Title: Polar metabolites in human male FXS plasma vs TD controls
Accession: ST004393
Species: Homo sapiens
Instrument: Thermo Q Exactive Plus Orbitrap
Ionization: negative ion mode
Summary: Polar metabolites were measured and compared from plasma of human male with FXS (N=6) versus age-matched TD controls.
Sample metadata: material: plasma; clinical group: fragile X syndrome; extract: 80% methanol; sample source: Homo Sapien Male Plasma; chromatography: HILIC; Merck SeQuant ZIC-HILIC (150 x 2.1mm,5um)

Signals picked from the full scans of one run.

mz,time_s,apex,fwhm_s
188.986,277,1.3e5,17
227.129,277,8.7e4,30
93.044,277,7.3e4,11
127.050,278,4.1e5,27
171.040,278,3.7e5,21
223.097,278,1.5e5,27
115.014,278,1.0e5,9
203.067,280,2.0e5,21
113.047,280,1.5e5,10
143.070,280,9.1e4,63
355.016,280,8.8e4,16
171.077,281,6.5e5,23
166.017,281,5.8e5,19
130.050,281,3.3e5,27
79.956,281,1.5e5,39
163.039,281,1.2e5,16
130.013,281,1.0e5,14
164.057,283,1.0e5,29
169.061,283,9.7e4,23
138.055,283,6.9e4,9
154.086,284,9.5e4,27
95.013,284,8.3e4,27
162.041,284,8.0e4,53
168.049,284,7.5e4,23
106.048,284,7.0e4,9
131.043,284,6.9e4,6
425.121,284,9.4e4,13
119.043,285,8.7e4,6
165.066,285,7.7e4,14
160.070,285,7.3e4,6
326.125,285,7.2e4,20
197.067,287,2.1e5,37
196.028,287,2.0e5,16
192.066,287,8.9e4,19
164.034,287,8.1e4,34
120.011,287,8.1e4,10
569.255,287,7.6e4,19
343.073,288,4.7e5,19
173.092,288,1.8e5,20
281.036,288,1.6e5,16
144.066,288,1.5e5,36
306.058,288,1.3e5,16
204.064,288,8.0e4,13
89.036,288,8.0e4,10
80.964,290,7.5e5,147
279.039,290,4.8e5,17
408.142,290,4.5e5,10
147.044,290,4.1e5,16
76.003,290,3.1e5,13
104.024,290,1.2e5,10
126.030,290,1.0e5,29
84.019,290,9.6e4,9
126.055,290,8.2e4,17
174.041,290,8.2e4,23
225.113,290,7.8e4,30
154.050,290,7.7e4,33
152.034,290,7.5e4,11
193.090,290,6.9e4,10
139.014,290,6.7e4,9
338.037,291,8.9e5,15
124.050,291,7.6e5,33
162.066,291,6.8e5,27
170.091,291,6.7e5,14
172.062,291,5.8e5,23
149.046,291,5.8e5,29
95.024,291,5.4e5,20
177.077,291,5.3e5,30
216.088,291,3.9e5,30
158.046,291,3.5e5,23
212.094,291,3.1e5,30
94.003,291,3.0e5,16
123.019,291,3.0e5,23
200.057,291,2.7e5,24
191.093,291,2.6e5,21
146.054,291,2.4e5,21
203.093,291,2.4e5,23
138.030,291,2.3e5,36
199.073,291,2.2e5,29
166.061,291,2.2e5,27
243.100,291,2.1e5,9
178.061,291,2.0e5,30
135.019,291,1.9e5,40
213.078,291,1.9e5,14
170.046,291,1.8e5,13
176.082,291,1.8e5,29
162.030,291,1.8e5,23
182.046,291,1.7e5,21
140.045,291,1.7e5,21
115.014,291,1.6e5,17
251.105,291,1.5e5,14
98.035,291,1.4e5,27
108.032,291,1.4e5,21
97.003,291,1.4e5,26
137.046,291,1.4e5,19
201.089,291,1.3e5,19
100.003,291,1.3e5,29
154.061,291,1.3e5,31
153.030,291,1.2e5,31
197.082,291,1.2e5,21
381.007,291,1.2e5,17
